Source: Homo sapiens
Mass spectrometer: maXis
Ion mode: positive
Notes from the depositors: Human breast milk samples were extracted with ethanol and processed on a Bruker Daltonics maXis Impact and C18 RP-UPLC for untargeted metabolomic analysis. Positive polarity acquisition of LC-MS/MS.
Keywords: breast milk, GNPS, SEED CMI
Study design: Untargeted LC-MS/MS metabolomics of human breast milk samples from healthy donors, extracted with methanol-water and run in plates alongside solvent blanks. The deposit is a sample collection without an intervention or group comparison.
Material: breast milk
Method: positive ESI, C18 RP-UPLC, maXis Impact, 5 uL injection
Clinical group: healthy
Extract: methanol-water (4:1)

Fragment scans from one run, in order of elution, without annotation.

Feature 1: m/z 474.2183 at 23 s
86.0977:361 90.0547:31 91.0389:38 97.0293:31 130.0854:30 132.0739:93 132.1013:999 133.1000:31 134.0435:31 145.0486:90 163.0605:118 221.0191:50 280.0904:43

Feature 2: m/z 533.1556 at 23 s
182.0342:157 191.0385:373 200.0438:259 242.0528:50 251.0578:33 261.0300:61 263.0606:232 272.0665:425 279.0392:97 281.0700:300 321.0477:137 344.0888:115 353.0919:360 354.0962:33 362.0967:999 363.0565:37 363.0995:93 381.0658:35

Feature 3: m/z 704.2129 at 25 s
145.0496:35 163.0600:106 325.1119:36 353.0912:42 362.0971:260 365.1054:999 366.1087:54

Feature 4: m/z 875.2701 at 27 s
353.0883:64 362.0963:999 363.1004:77 533.1554:131 533.6542:44

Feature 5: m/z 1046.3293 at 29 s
163.0585:39 325.1132:45 343.1237:58 362.0968:999 363.0991:89 365.1045:193 533.1547:399 533.6550:147 534.1567:53

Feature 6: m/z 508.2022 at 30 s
120.0807:999 131.0487:42 149.0575:52 166.0858:556 167.0890:42 365.1071:113

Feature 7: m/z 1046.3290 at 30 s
163.0593:35 204.0850:37 325.1144:70 343.1206:45 362.0968:999 363.1012:83 365.1045:179 533.1534:373 533.6543:220 534.1545:65

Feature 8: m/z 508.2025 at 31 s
97.0304:30 103.0551:42 120.0804:999 121.0841:67 131.0502:30 149.0632:38 163.0578:33 166.0865:631 167.0902:66 365.1060:114

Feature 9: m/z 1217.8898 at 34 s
145.0490:45 163.0613:95 168.0675:33 204.0865:92 325.1131:110 343.1240:75 360.1486:36 362.0955:999 363.1001:56 364.0992:37 365.1075:139 366.1385:240 367.1392:41 512.1876:52 533.1559:931 533.6569:401 534.1570:166 534.6555:36 535.1498:43 702.2166:33 704.2208:104 704.7123:115 705.2018:35 709.2084:39 876.2995:91 877.3104:68

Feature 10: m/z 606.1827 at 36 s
97.0261:69 114.0496:71 182.0323:156 183.0492:62 200.0408:156 204.0894:61 242.0526:87 246.0683:87 247.0355:70 261.0369:82 263.0563:111 264.0706:123 272.0641:423 279.0334:97 281.0833:74 291.0348:66 302.0692:81 315.0283:81 321.0525:62 344.0834:171 353.0918:256 354.0941:61 362.0967:999 363.0679:73 363.0938:60 365.0998:77 435.1214:575 483.1112:113

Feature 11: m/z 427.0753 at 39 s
98.9764:171 138.0547:49 158.9958:124 161.0093:71 171.0015:256 175.0214:47 185.0146:156 189.0049:65 194.9892:47 195.0135:47 201.0087:203 207.0175:45 219.0165:103 232.0316:53 236.0582:60 237.0248:89 239.0289:58 241.0245:75 261.0293:391 263.0561:82 279.0378:999 280.0425:72 281.0418:51 297.0541:173 323.0450:48 332.0841:54 353.0931:57 354.0811:66

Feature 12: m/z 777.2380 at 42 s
139.0561:74 174.9664:135 240.0226:87 275.0062:70 277.0003:160 277.9983:147 281.0654:71 321.0475:130 337.0253:128 354.0883:163 362.0967:929 365.1037:75 366.1096:88 375.1095:98 379.0325:105 395.0516:72 397.0449:312 415.0614:87 426.1263:85 432.1381:94 433.0174:626 434.0281:81 435.1254:999 436.1265:384 556.1552:87 629.7084:89 702.2252:75 703.7265:77

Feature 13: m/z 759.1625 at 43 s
138.0531:85 204.0944:49 261.0292:99 274.0868:60 279.0372:202 280.0416:145 293.0734:62 321.0487:516 329.0309:70 337.0309:50 365.0927:56 381.0847:54 393.0746:63 416.0157:50 417.0497:259 419.0367:150 420.0580:52 435.0570:257 436.0579:81 437.0503:68 437.1327:57 479.0430:59 483.1004:999 484.1200:84 543.1238:88 603.1475:605 604.1403:93 605.1484:83

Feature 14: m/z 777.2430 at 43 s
127.0515:63 138.0534:82 272.0612:150 277.0001:162 281.0555:64 319.0070:82 337.0249:77 338.0409:80 345.0916:89 353.0863:110 353.1201:124 355.0824:66 362.0979:999 365.1035:499 384.0739:66 396.0422:78 397.0421:283 398.0459:96 399.0341:71 426.1225:72 428.1187:71 433.0175:249 435.0203:190 435.1258:752 436.1301:183 437.0107:69 491.0870:64 615.5571:80

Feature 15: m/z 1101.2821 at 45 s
145.0565:65 321.0454:105 365.1074:217 414.1729:63 417.0467:117 419.0341:62 435.0554:150 435.0894:62 436.0589:92 437.0531:125 483.0978:245 533.1801:73 543.1234:87 558.0490:60 567.0662:99 603.1429:999 604.1345:102 663.1922:81 702.2131:53 723.1770:77 759.1619:624 760.1693:226 761.1622:157 768.0942:63 775.7756:61 860.6492:53 906.0916:53 918.1462:63

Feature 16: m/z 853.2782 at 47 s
85.0268:55 204.0863:367 205.0948:48 300.0244:58 305.1281:41 337.0847:56 350.1382:37 351.0582:44 362.0939:67 365.1034:226 366.1428:146 367.1141:60 370.0850:41 388.9907:40 405.0021:37 436.1227:84 463.5253:45 467.0910:40 508.4821:39 511.0457:56 511.1627:999 512.1588:151 512.1956:103 513.1639:123 514.1688:58 530.0696:38 540.0325:45 563.0916:37

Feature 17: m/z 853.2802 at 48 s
100.9946:45 126.0673:48 138.0553:177 144.0670:37 163.0569:40 168.0615:109 186.0752:33 204.0887:311 277.0032:39 346.1099:37 350.0291:45 365.1089:132 366.1402:153 367.1124:37 406.0102:54 435.1191:34 439.1321:33 454.1010:39 459.0486:33 511.1010:33 511.1615:999 512.1716:154 513.1750:56 516.4159:56 523.0749:46 577.1472:33 592.6962:33 641.0991:58

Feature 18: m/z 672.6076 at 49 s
98.9761:61 126.0553:48 191.0372:90 200.0444:102 201.0473:53 261.0293:103 263.0597:78 268.0478:45 272.0671:277 279.0346:74 281.0728:202 308.9944:52 318.9853:46 321.0444:84 327.0475:61 330.0390:48 344.0852:142 349.0042:56 353.0902:328 362.1008:999 393.0458:90 394.0792:57 432.0181:59 432.0888:64 465.5365:47 475.9908:57 537.0583:49 622.0221:115

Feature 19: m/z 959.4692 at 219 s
143.1201:70 183.1477:291 189.1432:47 211.1441:221 217.0796:65 286.1743:999 287.1810:237 566.9093:43 586.3831:53 592.8445:54 680.3219:55 690.7471:49 729.3531:58 735.0840:47 763.3408:75 765.3478:92 788.3671:48 801.3416:48 822.4068:50 823.9362:52 830.3865:67 834.8934:47 858.8940:45 900.4423:59

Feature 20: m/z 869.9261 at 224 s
129.1027:174 157.1355:196 183.1490:169 185.1288:89 189.1248:123 199.0685:81 211.1428:205 216.1023:71 227.0642:188 233.0863:71 286.1758:999 311.0927:73 344.8801:67 401.2291:69 498.8954:67 634.8109:73 673.2737:84 715.7658:71 725.8385:80 758.5281:101 766.7626:67 771.1333:73 775.9474:96 785.8951:90 808.1497:72 838.4003:72 857.7997:71 867.0342:73

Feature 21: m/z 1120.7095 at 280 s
169.0943:172 169.1321:253 183.1514:358 198.1216:149 211.1466:630 226.1187:999 233.1295:168 245.1301:151 249.1588:172 268.1649:448 282.1809:224 299.2064:159 318.1378:226 339.2345:218 340.1629:350 344.1940:282 367.2337:343 410.2415:500 453.2467:563 473.2352:473 480.3183:273 538.3330:158 566.3234:275 578.3000:212 788.4287:161 925.9780:158 1037.5449:270 1038.0458:285

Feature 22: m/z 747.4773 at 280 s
115.0848:253 120.0807:409 129.1006:214 136.0779:399 141.1072:202 169.0967:289 183.1474:463 198.1245:200 199.1075:204 211.1443:746 217.1335:397 226.1176:999 227.1042:457 233.1291:341 240.1324:255 245.1325:359 261.1185:199 268.1631:363 318.1444:259 339.2014:240 340.1613:580 367.2344:258 410.2410:214 437.2176:221 453.2451:255 465.2107:206 578.3157:248 677.3992:272

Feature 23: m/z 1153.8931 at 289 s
136.0746:269 183.1501:393 211.1448:999 217.1317:234 226.1182:986 233.1294:342 244.1654:314 245.1298:312 268.1654:423 282.1824:248 318.1436:301 340.1747:365 344.1915:248 367.2318:491 410.2412:601 411.2448:237 453.2448:380 465.2134:264 473.2390:457 566.3250:398 578.2966:327 584.3094:421 584.8076:330 677.3940:298 683.3814:290 776.4709:337 889.5522:339 942.4927:288

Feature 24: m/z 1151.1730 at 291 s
169.0948:221 183.1500:590 211.1435:289 217.1318:211 226.1184:999 233.1287:371 244.1658:222 245.1302:255 268.1640:284 318.1450:259 340.1636:387 344.1952:275 367.2327:220 410.2387:365 437.2188:248 453.2433:306 460.2190:208 465.2147:280 473.2373:320 566.3298:279 578.2989:316 584.3087:569 584.8084:277 677.3972:269 682.3632:275 776.4629:226 942.5045:222 1127.1284:240

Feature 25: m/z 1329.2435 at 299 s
183.1486:398 198.1298:176 204.0845:187 211.1422:307 226.1176:999 227.1237:196 227.1557:134 245.1312:156 268.1646:240 309.1566:244 318.1432:147 327.1703:165 340.1611:141 341.1765:182 366.1391:177 367.2326:313 410.2380:226 436.2527:396 440.2717:187 453.2423:303 511.2857:171 521.3421:140 566.3204:133 578.3070:167 624.3698:216 1059.6143:156 1143.6376:161 1144.6565:182

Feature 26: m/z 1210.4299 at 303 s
115.0860:175 129.1008:177 136.0751:148 169.0966:213 183.1498:442 198.1251:243 211.1442:609 226.1181:999 268.1646:185 282.1824:126 323.1690:185 327.1664:138 340.1634:239 354.1750:200 367.2319:186 408.2625:127 410.2389:240 426.2330:138 436.2567:279 453.2436:211 473.2401:298 480.3233:164 511.2858:235 578.3058:170 598.2993:136 624.3711:202 776.4611:178 1143.6433:155

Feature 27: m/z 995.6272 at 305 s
110.0709:121 120.0795:107 169.1322:145 183.1487:448 198.1248:143 211.1431:443 217.1338:107 226.1180:999 226.1546:160 240.0995:100 245.1284:165 282.1830:106 323.1735:235 324.2270:116 327.1675:115 342.1880:117 354.1772:176 397.2185:97 422.2375:164 436.2546:147 470.2418:133 507.2203:128 511.2838:136 533.3094:130 584.3384:101 598.3076:111 624.3720:187 640.3742:111

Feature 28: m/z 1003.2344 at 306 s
110.0704:145 115.0866:151 120.0799:200 136.0756:155 169.1325:145 183.1497:463 198.1243:300 211.1444:416 217.1327:140 226.1183:999 226.1595:114 227.1181:125 233.1273:111 257.1259:127 268.1663:123 309.1539:133 323.1696:245 324.1710:126 327.1671:111 354.1762:138 367.2363:128 408.2628:110 436.2525:153 453.2388:146 470.2404:129 598.3051:129 624.3697:131 697.3762:133

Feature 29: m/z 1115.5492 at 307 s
169.1332:226 181.0955:122 183.1490:347 184.1526:107 198.1233:180 211.1427:309 226.1174:999 227.1217:113 245.1281:165 268.1622:182 282.1748:128 323.1672:113 324.2315:190 340.1667:148 410.2366:206 422.2350:139 436.2557:270 440.2494:116 473.2341:102 473.7747:108 511.2828:182 578.3099:109 598.3014:127 624.3695:110 721.4275:105 776.4525:121 862.4747:106 946.5336:130

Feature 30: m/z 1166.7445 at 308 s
115.0881:184 183.1494:462 198.1249:215 211.1455:376 226.1194:999 242.1486:171 323.1730:260 324.2271:171 327.1654:168 339.1994:169 354.1779:174 408.2628:160 436.2569:407 470.2477:168 507.2252:166 511.2893:203 598.3015:336 624.3721:257 625.3736:147 640.3801:160 697.3723:165 862.4755:244 946.5281:204 1016.0717:148 1059.6096:192 1060.6226:171 1143.6431:197 1144.6484:167

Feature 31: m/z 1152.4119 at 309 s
155.1164:216 183.1490:451 197.1276:397 198.1239:204 203.1204:215 211.1429:721 226.1185:999 226.1572:205 227.1194:196 231.1167:223 245.1272:186 260.1031:224 268.1681:205 323.1697:337 327.1699:224 422.2415:178 436.2546:508 437.2553:246 438.3044:217 453.2464:204 470.2515:180 511.2830:314 566.3307:286 697.3720:264 729.4057:228 905.5029:202 1059.6351:257 1143.6469:294

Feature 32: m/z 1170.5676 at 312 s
136.0736:217 183.1504:686 198.1260:214 205.1171:165 211.1450:608 226.1193:999 226.1604:165 233.1283:172 252.1085:193 257.1250:225 308.1864:167 309.1574:163 323.1706:303 339.1971:245 354.1762:360 408.2534:182 436.2515:463 470.2361:210 493.2823:162 511.2872:278 535.3289:181 624.3691:170 640.3532:172 721.4320:172 1016.3290:169 1059.6024:255 1060.6079:340 1143.6420:372

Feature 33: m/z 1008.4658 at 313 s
115.0841:143 120.0807:176 129.1001:150 136.0776:254 169.0954:148 169.1374:161 183.1497:594 198.1266:253 211.1438:476 226.1182:999 227.1193:178 228.1324:179 229.1292:156 245.1276:367 260.1050:145 268.1647:296 282.1816:160 323.1668:306 325.1868:160 327.1717:172 354.1807:203 436.2507:251 453.2418:282 511.2859:178 566.3287:175 578.2905:194 604.3293:147 624.3693:229

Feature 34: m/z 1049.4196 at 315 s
101.0703:174 169.0954:127 169.1330:149 183.1498:425 197.1294:146 198.1262:194 203.1194:169 205.1204:116 211.1430:320 212.1438:123 217.1368:117 226.1193:999 227.1275:125 231.1162:112 268.1657:164 280.1654:130 318.1437:115 323.1719:256 325.1902:154 340.1599:149 354.1766:153 367.2275:143 436.2570:236 452.2863:117 453.2394:126 470.2441:138 578.3011:113 624.3781:159

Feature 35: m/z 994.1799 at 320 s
101.0746:194 115.0942:166 169.1332:203 183.1506:400 198.1241:338 211.1438:640 226.1181:999 233.1276:184 245.1294:195 282.1786:191 305.1656:196 323.1706:275 340.1625:267 354.1756:174 408.2285:161 410.2414:191 436.2556:268 452.2857:159 453.2478:236 470.2451:197 533.3044:181 549.3320:163 566.3282:165 578.3141:179 598.3039:196 624.3675:198 663.4111:195 862.4694:224

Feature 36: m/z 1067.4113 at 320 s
129.1017:122 136.0793:124 183.1479:532 207.1081:171 211.1451:335 217.1285:201 226.1178:999 226.1535:182 227.1225:136 280.1633:176 323.1702:321 339.2083:153 340.1636:157 356.1934:135 367.2284:126 388.1613:152 425.2519:132 436.2176:125 436.2556:174 453.2453:304 470.2466:138 511.2892:171 566.3206:125 578.2917:162 624.3715:186 862.4775:124 874.5652:128 889.5532:146

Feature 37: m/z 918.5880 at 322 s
110.0712:211 159.0903:127 183.1507:339 198.1257:109 211.1434:155 226.1181:999 240.0964:121 243.1447:106 261.1221:160 268.1633:107 327.1673:177 354.1744:223 396.2241:117 410.2393:113 436.2621:110 437.2528:111 448.2305:177 453.2406:127 484.2541:132 487.2331:105 507.2310:105 572.3185:188 604.3290:122 624.3721:117 640.3773:106 661.3547:104 697.3643:112 862.4800:104

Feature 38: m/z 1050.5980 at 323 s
115.0856:238 169.1316:136 183.1496:571 197.1252:198 198.1266:159 200.1388:119 211.1439:466 212.1474:134 226.1194:999 226.1590:115 243.1382:129 245.1302:153 310.2134:151 323.1729:226 340.1598:128 342.1841:147 354.1812:114 410.2403:192 422.2354:166 436.2584:158 453.2463:120 470.2404:213 473.2444:177 552.3227:160 578.3002:133 598.2992:205 624.3652:255 946.5330:193

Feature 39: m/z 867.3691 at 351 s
211.1513:32 226.1185:33 282.1811:32 437.1928:32 453.1665:999 454.1729:254 455.1672:156 605.8406:31 794.1874:33

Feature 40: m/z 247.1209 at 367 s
107.0846:82 110.9734:75 124.0883:113 145.0169:79 173.0444:78 184.0045:76 211.1005:540 229.1120:282 232.1497:96 245.1070:180 247.1195:999

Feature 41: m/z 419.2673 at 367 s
211.1001:153 229.1100:248 230.1187:45 245.0842:39 247.1209:690 248.1234:88 265.1316:999 265.1747:37 266.1378:80 283.1447:88 288.1437:32

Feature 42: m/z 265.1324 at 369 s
101.9470:54 150.0607:46 155.9897:51 169.0290:49 211.1003:260 217.0718:43 229.1091:247 229.9287:53 230.1150:50 235.0102:54 235.1181:47 247.1236:484 248.1292:172 265.1316:999

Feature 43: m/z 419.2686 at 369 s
139.0053:54 165.0917:57 176.9916:56 187.9289:55 193.9576:44 207.0554:49 211.0996:136 219.0643:61 220.9273:49 229.1101:178 230.1191:54 240.9169:64 242.8782:56 247.1212:508 264.9518:44 265.1008:56 265.1328:999 266.1403:115 283.1415:81 284.1487:48 292.9081:49 299.9135:52 303.0774:57 311.0797:51 321.0789:61 361.2207:86 377.2212:56 384.2432:47

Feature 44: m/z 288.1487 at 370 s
79.0558:78 106.0698:71 125.0978:60 125.9862:55 136.9315:78 155.0026:57 157.9825:59 206.1809:53 208.9822:57 211.1017:97 213.1269:55 226.8927:63 226.9345:50 229.1073:72 233.1006:55 238.9361:93 247.0584:74 247.0854:56 247.1217:420 248.1196:141 251.1122:52 261.0815:57 265.1303:999 266.1352:192 267.1297:72 272.1015:70 286.1102:54

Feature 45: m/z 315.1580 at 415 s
98.9937:52 105.0294:57 134.9772:42 149.0572:64 151.1483:51 159.0452:74 167.0240:57 186.9997:50 187.1112:60 208.1295:63 217.0735:43 239.1329:151 240.1311:43 255.1029:43 257.1421:334 258.1457:104 259.2951:47 271.0907:56 275.1525:999 276.1549:151 291.1261:49 293.1621:633 294.1635:115 295.1589:50 311.1754:77

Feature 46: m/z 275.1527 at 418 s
106.0876:12 110.9753:20 128.9868:16 133.0154:12 146.9940:14 148.0552:14 157.0543:28 165.0443:24 167.0263:12 173.0701:13 187.0620:12 193.0745:12 194.9541:17 214.9130:13 223.1524:13 231.0955:24 239.1331:236 240.1283:25 241.1343:18 243.1334:14 257.1416:320 257.2539:15 257.2878:11 258.1451:54 263.9327:14 275.1524:999

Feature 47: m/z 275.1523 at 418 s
84.9638:17 105.0696:14 111.0138:15 115.0578:14 123.0167:13 128.9837:14 161.0905:15 177.0719:14 188.9216:13 239.1324:189 240.1348:45 243.1215:12 257.1426:291 258.1517:26 261.1387:13 275.1523:999

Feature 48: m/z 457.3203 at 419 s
239.1326:131 257.1415:191 258.1434:49 275.1523:999 276.1566:150 277.1847:66 293.1625:415 294.1672:48 311.1753:49

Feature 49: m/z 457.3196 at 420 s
239.1296:156 257.1431:301 258.1443:76 275.1523:999 276.1553:145 277.1845:61 293.1637:397 294.1711:52 311.1816:78

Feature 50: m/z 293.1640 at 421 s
136.9337:34 176.0114:30 183.0056:33 190.0453:31 239.1312:204 240.1315:57 257.1422:275 258.1431:74 275.1517:999 276.1543:282 278.1507:37 293.1642:319

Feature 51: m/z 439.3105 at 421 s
95.0877:85 98.9863:67 111.0184:78 146.9985:45 154.9259:65 178.0553:42 181.0630:65 192.9555:62 201.0136:65 219.1925:44 239.0965:46 239.1322:229 246.9386:53 251.0101:54 257.1430:132 258.1416:52 261.0197:52 266.2889:42 275.1536:999 276.1539:82 276.1963:70 293.1606:359 294.1649:70 305.2451:44 311.1667:102 321.0341:55 419.1746:72
